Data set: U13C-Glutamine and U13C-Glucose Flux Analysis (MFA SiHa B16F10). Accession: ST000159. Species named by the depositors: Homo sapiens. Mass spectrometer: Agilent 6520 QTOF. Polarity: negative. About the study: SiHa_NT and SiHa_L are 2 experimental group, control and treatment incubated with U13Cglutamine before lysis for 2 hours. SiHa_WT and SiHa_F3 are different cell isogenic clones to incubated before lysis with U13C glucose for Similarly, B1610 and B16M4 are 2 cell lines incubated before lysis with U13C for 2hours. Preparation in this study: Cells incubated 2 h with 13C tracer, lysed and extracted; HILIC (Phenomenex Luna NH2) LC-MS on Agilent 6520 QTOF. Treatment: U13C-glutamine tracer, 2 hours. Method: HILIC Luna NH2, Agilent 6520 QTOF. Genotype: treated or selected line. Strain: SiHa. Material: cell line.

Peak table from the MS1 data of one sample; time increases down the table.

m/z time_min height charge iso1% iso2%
444.141 8.73 1.2e3 - - -
323.148 8.73 1.2e3 - - -
777.561 8.74 1.2e3 - - -
816.566 8.76 1.1e3 - - -
778.558 8.78 2.2e3 - - -
810.540 8.79 1.2e3 - - -
132.011 8.81 1.1e3 - - -
304.064 8.83 1.3e3 - - -
702.528 8.83 1.0e3 - - -
808.567 8.84 1.7e3 - - -
368.244 8.86 1.0e3 - - -
795.551 8.88 1.9e3 - - -
752.544 8.88 1.7e3 - - -
727.544 8.88 1.4e3 - - -
131.075 8.91 1.6e3 - - -
265.995 8.91 1.1e3 - - -
683.590 8.91 1.0e3 - - -
248.042 8.93 2.2e3 - - -
278.113 8.93 1.8e3 - - -
637.207 8.93 1.7e3 - - -
779.559 8.93 1.2e3 - - -
442.134 8.94 3.5e3 - - -
726.542 8.94 2.5e3 - - -
327.033 8.94 1.9e3 - - -
369.239 8.94 1.5e3 1 39 -
389.124 8.94 1.3e3 - - -
274.051 8.96 3.0e3 - - -
323.142 8.96 1.4e3 - - -
312.906 8.96 1.2e3 - - -
271.150 8.98 1.2e3 - - -
288.067 8.99 1.9e3 - - -
768.546 9.01 1.9e3 - - -
210.931 9.01 1.3e3 - - -
290.066 9.01 1.3e3 - - -
176.041 9.01 1.2e3 - - -
330.918 9.03 2.2e3 - - -
327.028 9.03 1.9e3 - - -
332.915 9.03 1.1e3 - - -
303.078 9.03 9.6e2 - - -
781.567 9.04 2.5e3 - - -
217.032 9.04 1.8e3 - - -
368.247 9.04 1.1e3 - - -
792.550 9.04 9.8e2 1 48 -
808.563 9.06 2.6e3 - - -
405.155 9.06 1.4e3 - - -
174.086 9.08 2.0e3 - - -
331.099 9.08 1.7e3 - - -
636.211 9.08 1.5e3 - - -
312.907 9.08 1.3e3 - - -
332.089 9.08 1.2e3 - - -
176.043 9.08 1.0e3 - - -
390.127 9.08 1.0e3 - - -
372.136 9.08 1.0e3 - - -
131.077 9.09 1.9e3 - - -
571.496 9.09 1.3e3 - - -
326.033 9.09 1.3e3 - - -
339.034 9.11 1.6e3 - - -
391.284 9.11 1.5e3 - - -
539.139 9.13 1.5e3 - - -
276.051 9.13 1.2e3 - - -
730.541 9.13 1.2e3 - - -
367.242 9.14 3.5e3 - - -
847.576 9.14 1.1e3 - - -
148.071 9.16 3.4e3 - - -
329.092 9.16 1.9e3 - - -
388.131 9.16 1.6e3 - - -
145.169 9.16 1.2e3 - - -
259.920 9.16 9.8e2 - - -
389.122 9.18 1.5e3 - - -
381.105 9.18 1.1e3 - - -
218.100 9.18 1.1e3 - - -
328.151 9.19 2.0e3 - - -
128.037 9.19 1.6e3 - - -
810.553 9.19 1.5e3 1 51 -
257.925 9.19 1.1e3 - - -
306.069 9.19 9.9e2 - - -
782.562 9.21 2.8e3 - - -
208.933 9.21 2.7e3 - - -
215.067 9.23 3.3e3 - - -
263.051 9.23 1.9e3 - - -
809.566 9.23 1.3e3 - - -
769.550 9.23 1.1e3 - - -
776.555 9.24 2.2e3 - - -
846.572 9.24 1.9e3 - - -
203.019 9.24 1.2e3 - - -
754.548 9.26 1.9e3 - - -
783.563 9.26 1.2e3 - - -
277.073 9.28 2.3e3 - - -
224.010 9.28 2.0e3 - - -
387.069 9.28 1.0e3 - - -
210.034 9.29 3.5e3 - - -
323.134 9.29 1.9e3 - - -
300.039 9.31 2.4e3 - - -
419.084 9.31 2.4e3 - - -
287.989 9.31 1.9e3 - - -
308.085 9.31 1.5e3 - - -
846.580 9.31 1.5e3 - - -
190.052 9.31 1.3e3 - - -
344.087 9.33 1.9e3 - - -
1010.025 9.33 1.8e3 - - -
114.024 9.33 1.4e3 - - -
392.959 9.33 1.3e3 - - -
419.087 9.34 2.9e3 1 26 19
192.997 9.34 2.5e3 1 16 -
406.071 9.34 1.1e3 - - -
413.062 9.34 1.1e3 - - -
263.161 9.36 2.3e3 - - -
130.053 9.36 1.7e3 - - -
329.095 9.36 1.6e3 - - -
404.072 9.36 1.1e3 - - -
252.964 9.36 1.1e3 - - -
815.567 9.36 1.0e3 - - -
269.979 9.38 2.5e3 - - -
89.025 9.38 1.5e3 - - -
148.991 9.38 1.3e3 - - -
181.049 9.39 1.7e3 - - -
413.056 9.39 1.2e3 - - -
248.047 9.39 1.2e3 - - -
762.535 9.39 1.0e3 - - -
272.974 9.39 1.0e3 - - -
405.070 9.41 3.5e3 - - -
828.576 9.41 9.8e2 - - -
802.565 9.43 2.7e3 - - -
272.123 9.46 1.3e3 - - -
778.579 9.48 1.1e3 - - -
323.143 9.49 2.5e3 - - -
180.065 9.49 1.5e3 - - -
757.917 9.49 1.3e3 - - -
211.072 9.49 1.0e3 - - -
325.034 9.51 2.2e3 - - -
265.148 9.51 2.1e3 - - -
803.569 9.51 1.7e3 - - -
190.070 9.53 3.3e3 - - -
347.095 9.53 1.2e3 - - -
844.605 9.53 1.2e3 1 62 -
525.292 9.53 1.1e3 - - -
291.101 9.53 1.1e3 - - -
820.579 9.53 1.0e3 1 55 -
758.421 9.54 1.2e3 2 48 -
870.622 9.54 1.1e3 - - -
324.048 9.54 1.1e3 - - -
637.209 9.56 1.2e3 1 40 -
329.096 9.56 1.1e3 - - -
292.888 9.56 1.1e3 - - -
524.297 9.58 2.8e3 - - -
304.062 9.58 1.4e3 - - -
833.618 9.58 9.9e2 - - -
232.077 9.59 1.4e3 - - -
129.020 9.59 9.9e2 - - -
804.606 9.61 2.7e3 1 48 -
283.264 9.61 2.5e3 - - -
277.105 9.63 2.6e3 - - -
104.036 9.63 1.6e3 - - -
131.048 9.63 1.4e3 - - -
768.553 9.63 1.2e3 - - -
130.086 9.63 1.2e3 - - -
211.075 9.63 1.1e3 - - -
211.077 9.64 1.2e3 - - -
161.993 9.66 1.7e3 - - -
806.583 9.66 1.3e3 - - -
522.280 9.68 1.7e3 - - -
406.157 9.68 1.2e3 - - -
842.585 9.68 1.1e3 - - -
331.124 9.69 1.3e3 - - -
451.178 9.69 1.3e3 - - -
439.167 9.73 3.1e3 - - -
304.066 9.73 2.5e3 - - -
331.130 9.73 1.6e3 - - -
558.363 9.73 1.5e3 - - -
126.018 9.73 1.4e3 - - -
231.060 9.74 1.6e3 - - -
225.089 9.74 1.5e3 - - -
479.186 9.74 1.0e3 - - -
186.037 9.74 9.7e2 - - -
465.171 9.76 2.3e3 1 37 20
276.065 9.76 1.8e3 - - -
558.361 9.76 1.4e3 - - -
156.943 9.76 1.0e3 - - -
176.984 9.76 1.0e3 - - -
549.175 9.78 2.8e3 1 35 -
444.201 9.78 2.1e3 - - -
174.956 9.78 1.8e3 - - -
818.590 9.78 1.7e3 - - -
276.060 9.78 1.7e3 - - -
609.141 9.78 1.7e3 - - -
812.973 9.78 1.4e3 - - -
275.106 9.78 1.1e3 - - -
516.149 9.78 1.1e3 - - -
391.173 9.78 1.1e3 - - -
345.120 9.79 1.9e3 - - -
446.190 9.79 1.8e3 - - -
131.049 9.79 1.7e3 - - -
832.606 9.79 1.5e3 - - -
548.179 9.79 1.4e3 - - -
144.030 9.79 1.0e3 - - -
402.052 9.81 9.6e2 - - -
324.077 9.83 2.1e3 - - -
216.086 9.83 2.0e3 - - -
212.022 9.83 1.2e3 - - -
211.072 9.84 1.4e3 - - -
440.165 9.84 1.0e3 - - -
392.069 9.86 2.0e3 - - -
453.180 9.86 1.5e3 - - -
813.475 9.86 1.1e3 2 57 -
401.055 9.88 1.7e3 - - -
281.096 9.88 1.5e3 - - -
237.090 9.88 1.1e3 - - -
352.162 9.89 1.6e3 - - -
240.084 9.89 1.3e3 - - -
399.058 9.91 1.8e3 - - -
331.118 9.91 1.1e3 - - -
215.043 9.91 1.1e3 - - -
336.899 9.93 1.1e3 - - -
345.115 9.94 1.8e3 - - -
137.035 9.94 1.2e3 - - -
776.561 9.94 1.1e3 - - -
352.158 9.96 1.4e3 - - -
347.142 9.96 1.1e3 - - -
265.146 9.98 2.1e3 - - -
164.039 9.98 1.7e3 - - -
137.034 9.98 1.5e3 - - -
287.642 9.98 1.3e3 - - -
254.961 9.98 1.0e3 - - -
380.091 9.99 1.1e3 - - -
263.005 9.99 1.1e3 - - -
345.110 10.03 1.6e3 - - -
192.068 10.03 1.5e3 - - -
129.039 10.04 1.2e3 - - -
134.048 10.04 1.0e3 - - -
289.061 10.06 1.8e3 - - -
210.932 10.06 1.3e3 - - -
172.060 10.06 1.2e3 - - -
307.019 10.06 1.1e3 - - -
211.075 10.06 1.1e3 - - -
392.289 10.08 1.1e3 - - -
326.961 10.08 1.0e3 - - -
389.116 10.08 9.7e2 - - -
465.162 10.11 1.1e3 - - -
442.133 10.13 1.2e3 - - -
331.107 10.14 1.3e3 - - -
215.047 10.16 2.2e3 - - -
261.058 10.16 1.4e3 - - -
288.125 10.16 1.3e3 - - -
155.945 10.18 1.7e3 - - -
140.012 10.21 1.6e3 - - -
211.075 10.21 1.3e3 - - -
192.070 10.23 1.2e3 - - -
983.001 10.24 1.6e3 - - -
280.634 10.24 9.9e2 - - -
74.026 10.26 2.5e3 - - -
143.106 10.26 1.1e3 - - -
116.035 10.28 2.4e3 - - -
336.897 10.28 1.8e3 1 27 -
288.066 10.28 1.2e3 - - -
280.133 10.31 2.8e3 - - -
285.046 10.31 9.9e2 - - -
215.045 10.34 2.2e3 - - -
272.117 10.36 2.6e3 - - -
147.049 10.36 1.9e3 - - -
173.054 10.36 1.4e3 - - -
222.100 10.38 2.0e3 - - -
174.059 10.39 1.3e3 - - -
843.595 10.41 1.2e3 - - -
329.095 10.41 1.1e3 - - -
248.044 10.44 1.2e3 - - -
233.043 10.44 9.7e2 - - -
345.093 10.46 1.5e3 - - -
203.067 10.49 1.6e3 - - -
304.063 10.49 1.5e3 - - -
274.627 10.49 1.4e3 - - -
449.295 10.49 1.3e3 - - -
187.072 10.51 2.2e3 - - -
261.056 10.51 1.5e3 - - -
449.290 10.51 1.1e3 - - -
288.071 10.51 1.0e3 - - -
249.037 10.54 3.0e3 - - -
347.093 10.54 9.8e2 - - -
210.930 10.56 2.0e3 - - -
265.147 10.56 1.9e3 - - -
274.052 10.56 1.8e3 1 22 -
211.075 10.56 1.5e3 - - -
274.631 10.56 1.5e3 - - -
174.062 10.56 1.4e3 - - -
288.069 10.56 1.2e3 - - -
248.047 10.56 1.1e3 - - -
318.146 10.56 1.1e3 - - -
816.576 10.58 1.8e3 - - -
275.110 10.58 1.6e3 - - -
235.180 10.58 1.2e3 - - -
233.048 10.59 1.4e3 - - -
211.069 10.61 1.5e3 - - -
392.290 10.61 1.2e3 - - -
276.048 10.61 1.2e3 - - -
842.591 10.63 2.0e3 - - -
192.073 10.63 1.5e3 - - -
234.922 10.63 1.0e3 - - -
198.954 10.64 1.1e3 - - -
258.921 10.66 2.6e3 - - -
196.072 10.66 1.6e3 - - -
275.105 10.66 1.6e3 - - -
215.040 10.66 1.2e3 - - -
272.111 10.66 9.8e2 - - -
334.993 10.68 1.9e3 - - -
157.123 10.69 1.8e3 - - -
316.980 10.69 1.5e3 - - -
238.007 10.69 1.2e3 - - -
336.898 10.71 2.5e3 1 23 -
263.005 10.71 1.4e3 - - -
186.973 10.71 1.1e3 - - -
143.109 10.71 1.0e3 - - -
449.284 10.71 9.6e2 - - -
253.020 10.73 1.6e3 - - -
210.928 10.74 2.1e3 - - -
292.891 10.76 2.6e3 - - -
288.909 10.78 1.2e3 - - -
233.051 10.79 1.2e3 - - -
193.054 10.84 2.7e3 - - -
194.940 10.86 2.7e3 - - -
291.100 10.88 1.0e3 - - -
286.912 10.89 2.4e3 - - -
156.947 10.91 1.8e3 - - -
345.090 10.93 1.8e3 - - -
146.036 10.93 1.3e3 - - -
288.066 10.94 1.3e3 - - -
325.027 10.96 2.5e3 1 26 41
285.045 10.98 1.3e3 - - -
465.167 10.98 1.2e3 - - -
211.075 10.99 1.2e3 - - -
192.069 11.01 1.4e3 - - -
310.901 11.01 1.4e3 - - -
155.060 11.01 1.1e3 - - -
233.924 11.04 1.5e3 - - -
294.896 11.04 1.2e3 - - -
406.152 11.04 9.9e2 - - -
233.047 11.08 1.6e3 - - -
253.022 11.08 1.4e3 - - -
138.943 11.09 1.4e3 - - -
331.102 11.09 1.0e3 - - -
314.928 11.13 1.6e3 - - -
635.210 11.14 1.1e3 1 44 -
289.065 11.16 2.0e3 - - -
443.136 11.16 1.2e3 - - -
358.887 11.16 1.0e3 - - -
174.058 11.18 1.5e3 - - -
233.046 11.19 1.7e3 - - -
255.019 11.21 1.1e3 - - -
216.921 11.21 1.1e3 - - -
122.967 11.23 2.2e3 - - -
314.923 11.24 1.5e3 - - -
331.267 11.24 1.3e3 - - -
352.859 11.24 1.1e3 - - -
138.942 11.26 1.5e3 - - -
406.160 11.26 1.2e3 - - -
222.927 11.26 1.1e3 - - -
228.932 11.29 2.1e3 - - -
254.907 11.29 2.0e3 - - -
141.124 11.29 1.1e3 - - -
294.902 11.31 2.8e3 - - -
249.031 11.38 1.3e3 - - -
164.974 11.38 1.3e3 - - -
331.267 11.38 1.3e3 - - -
334.893 11.39 1.5e3 - - -
259.112 11.43 1.2e3 - - -
396.931 11.44 1.2e3 - - -
400.866 11.44 1.1e3 - - -
304.935 11.44 1.0e3 - - -
418.917 11.46 2.0e3 - - -
310.923 11.46 1.2e3 - - -
380.922 11.46 1.0e3 - - -
396.871 11.46 1.0e3 - - -
176.929 11.48 2.0e3 - - -
422.990 11.51 1.0e3 - - -
286.910 11.51 9.6e2 - - -
422.996 11.58 1.2e3 - - -
464.888 11.58 1.1e3 - - -
265.149 11.58 1.1e3 - - -
211.077 11.58 1.0e3 - - -
258.926 11.59 1.2e3 - - -
465.173 11.59 1.1e3 - - -
414.885 11.59 1.1e3 - - -
358.890 11.61 2.7e3 - - -
336.907 11.61 2.4e3 - - -
165.040 11.61 2.0e3 - - -
339.044 11.61 1.2e3 - - -
325.021 11.61 9.7e2 - - -
334.134 11.63 1.4e3 - - -
464.898 11.63 1.1e3 - - -
234.923 11.63 1.1e3 - - -
396.928 11.63 1.1e3 - - -
500.902 11.64 1.1e3 - - -
286.913 11.66 1.3e3 - - -
436.866 11.68 1.4e3 - - -
257.046 11.69 2.1e3 - - -
443.131 11.69 1.4e3 - - -
388.028 11.69 1.0e3 - - -
442.135 11.71 1.0e3 - - -
418.910 11.73 2.0e3 - - -
509.017 11.73 1.2e3 - - -
469.027 11.74 2.3e3 1 25 -
362.972 11.74 2.2e3 - - -
